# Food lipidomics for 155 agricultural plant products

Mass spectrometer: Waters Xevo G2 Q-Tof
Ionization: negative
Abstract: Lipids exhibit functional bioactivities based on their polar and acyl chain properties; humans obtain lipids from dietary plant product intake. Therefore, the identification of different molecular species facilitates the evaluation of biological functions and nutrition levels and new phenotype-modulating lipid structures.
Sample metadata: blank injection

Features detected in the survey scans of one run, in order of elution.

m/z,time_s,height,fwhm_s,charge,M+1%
263.887,349,2.8e2,2,-,-
299.198,349,2.8e2,4,-,-
672.454,350,2.3e2,2,-,-
137.009,350,1.7e2,3,-,-
318.712,350,1.6e2,3,-,-
216.909,350,1.5e2,4,-,-
255.819,350,4.0e2,2,-,-
259.815,350,2.1e2,4,-,-
322.715,350,3.0e2,1,-,-
123.056,350,3.0e2,3,-,-
191.861,350,1.5e2,3,-,-
696.475,350,2.0e2,3,-,-
697.467,350,1.4e2,3,-,-
144.882,351,2.8e2,1,-,-
162.840,351,2.6e2,2,-,-
297.866,351,1.7e2,1,-,-
110.039,351,1.7e2,2,-,-
673.478,351,1.5e2,2,-,-
432.623,352,1.5e2,4,-,-
136.046,352,1.3e2,2,-,-
243.896,352,3.6e2,2,-,-
695.465,352,3.3e2,4,-,-
124.053,352,2.7e2,2,-,-
107.026,352,1.9e2,2,-,-
127.052,352,1.6e2,1,-,-
223.838,352,1.6e2,2,-,-
245.892,353,1.7e2,2,-,-
693.443,353,2.3e2,3,-,-
245.897,353,2.4e2,4,-,-
100.934,353,2.7e2,3,-,-
123.058,353,2.5e2,2,-,-
188.856,353,1.4e2,4,-,-
146.964,354,3.2e2,1,-,-
144.881,354,3.0e2,2,-,-
121.037,354,1.4e2,3,-,-
672.462,354,1.3e2,2,-,-
299.201,355,3.4e2,6,-,-
130.044,355,1.5e2,1,-,-
259.819,355,2.8e2,1,-,-
148.053,355,2.2e2,6,-,-
